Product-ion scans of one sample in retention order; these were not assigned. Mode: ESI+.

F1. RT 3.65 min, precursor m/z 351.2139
m/z 351.2148; 100 | 349.1982; 10 | 349.1663; 9 | 151.0985; 4 | 333.2127; 3 | 343.1924; 3 | 332.1469; 3 | 205.1237; 2 | 211.1310; 2 | 223.2087; 2 | 234.1382; 2 | 335.1361; 2 | 105.0368; 2 | 336.9674; 2 | 220.0333; 2 | 313.1480; 2 | 203.0495; 2 | 157.1071; 2 | 185.0955; 2 | 193.1060; 2 | 208.8771; 2 | 219.1665; 2

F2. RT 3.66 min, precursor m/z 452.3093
m/z 452.3101; 100 | 450.3008; 41 | 156.0778; 23 | 450.2577; 20 | 335.1801; 18 | 249.1121; 15 | 325.6550; 14 | 255.1048; 11 | 408.3213; 11 | 325.1557; 10 | 388.6868; 10 | 383.1091; 10 | 431.3353; 10 | 233.0820; 9 | 303.1724; 9 | 197.0469; 9 | 244.1558; 9 | 343.1523; 9 | 193.0857; 9 | 333.1740; 9 | 371.0608; 9 | 435.2179; 9

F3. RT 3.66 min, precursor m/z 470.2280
m/z 345.1455; 100 | 470.2289; 51 | 346.1476; 25 | 347.1489; 5

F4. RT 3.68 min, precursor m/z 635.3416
m/z 387.1947; 100 | 466.2321; 50 | 589.3036; 50 | 465.2271; 32 | 388.1952; 28 | 635.3486; 25 | 299.1398; 24 | 591.3107; 22 | 464.2225; 22 | 633.2898; 21 | 590.2928; 19 | 358.1510; 18 | 510.2542; 18 | 511.2654; 17 | 348.2126; 17 | 359.1579; 15 | 421.2391; 15 | 406.2117; 14 | 297.1203; 14 | 346.1891; 12 | 313.1554; 12 | 337.1086; 11

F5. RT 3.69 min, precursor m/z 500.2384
m/z 363.1557; 100 | 345.1445; 66 | 166.0848; 33 | 500.2399; 28 | 498.3004; 21 | 364.1632; 19 | 346.1464; 15 | 498.3569; 15 | 268.0993; 14 | 161.0962; 14 | 303.1326; 14 | 497.3290; 14 | 180.1043; 13 | 375.1622; 13 | 497.2435; 13 | 347.1480; 12 | 333.1167; 11 | 481.2444; 11 | 484.2820; 11 | 418.1974; 10 | 225.1154; 10 | 194.1173; 10

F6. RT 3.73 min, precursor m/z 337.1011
m/z 337.1049; 100 | 335.1855; 11 | 279.9951; 1 | 326.1218; 1 | 250.1331; 1 | 130.0793; 1 | 286.3037; 1 | 240.1340; 1 | 313.0681; 1 | 224.0924; 1 | 319.1887; 1 | 244.2214; 1 | 79.0558; 1 | 219.0759; 1 | 109.1044; 1 | 162.0207; 1 | 167.0527; 1 | 132.0890; 1 | 165.1302; 1 | 318.1313; 1 | 108.0418; 1 | 119.0826; 1

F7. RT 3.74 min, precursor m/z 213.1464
m/z 213.1478; 100 | 150.0620; 52 | 149.0607; 36 | 136.1208; 33 | 105.0334; 22 | 135.1160; 20 | 134.0994; 16 | 106.0364; 14 | 142.0895; 13 | 99.0422; 11 | 151.0629; 10 | 135.1795; 10 | 124.1209; 9 | 121.0889; 8 | 87.1142; 8 | 176.1479; 8 | 82.0742; 8 | 168.0951; 8 | 131.0001; 8 | 125.0979; 7 | 141.0948; 7 | 177.1374; 7

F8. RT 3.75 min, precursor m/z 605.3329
m/z 357.1803; 100 | 180.1017; 60 | 303.1723; 56 | 605.3351; 45 | 358.1849; 36 | 603.2776; 12 | 301.1555; 12 | 303.1274; 9 | 194.1205; 9 | 211.1224; 9 | 124.0720; 9 | 317.1553; 9 | 125.0956; 8 | 138.0903; 8 | 482.2309; 8 | 316.1192; 8 | 285.1486; 7 | 287.1374; 7 | 365.1308; 7 | 573.1427; 7 | 335.1804; 7 | 251.1692; 7

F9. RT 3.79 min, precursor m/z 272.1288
m/z 272.1273; 100 | 212.1048; 33 | 198.0914; 11 | 136.0949; 9 | 175.1205; 9 | 232.0813; 9 | 199.0936; 8 | 211.1015; 7 | 253.1360; 7 | 235.1177; 7 | 151.0806; 7 | 255.1425; 7 | 261.0789; 7 | 187.1459; 6 | 189.0455; 6 | 213.0941; 6 | 213.1279; 6 | 210.0883; 6 | 254.1087; 6 | 244.1117; 6 | 246.1452; 6 | 255.1860; 6

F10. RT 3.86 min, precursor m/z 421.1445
m/z 421.1465; 100 | 419.2343; 7 | 383.2924; 6 | 419.3160; 5 | 261.1129; 4 | 166.0869; 4 | 332.1839; 4 | 419.1986; 4 | 145.1008; 3 | 149.0639; 3 | 187.1531; 3 | 240.1302; 3 | 147.0520; 3 | 295.0880; 3 | 401.2942; 3 | 353.2466; 3 | 199.1444; 2 | 190.1245; 2 | 377.1982; 2 | 237.0902; 2 | 293.1562; 2 | 343.1785; 2

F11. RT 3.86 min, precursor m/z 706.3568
m/z 458.2030; 100 | 706.3569; 68 | 459.2095; 48 | 365.1330; 37 | 398.1880; 17 | 704.3885; 13 | 197.0117; 12 | 261.1193; 11 | 358.1197; 10 | 361.1909; 10 | 366.1488; 10 | 574.5325; 10 | 370.1771; 10 | 671.3198; 9 | 344.1796; 9 | 414.2319; 9 | 703.2881; 9 | 370.2190; 9 | 135.0443; 8 | 227.1315; 8 | 303.1770; 8 | 582.2859; 8

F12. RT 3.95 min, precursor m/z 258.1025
m/z 258.1019; 100 | 215.0225; 64 | 163.0741; 41 | 105.0339; 35 | 164.0794; 31 | 197.0124; 31 | 179.0030; 26 | 197.0840; 25 | 206.0878; 22 | 160.9903; 14 | 209.0711; 12 | 117.0915; 12 | 240.1329; 11 | 118.0948; 8 | 106.0353; 8 | 168.0719; 6 | 191.0583; 5 | 85.0265; 5 | 239.1243; 5 | 145.0702; 5 | 144.1029; 4 | 177.0688; 3

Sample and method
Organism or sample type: Homo sapiens
Instrument: maXis
Material: feces
Title: Danone fermentation study
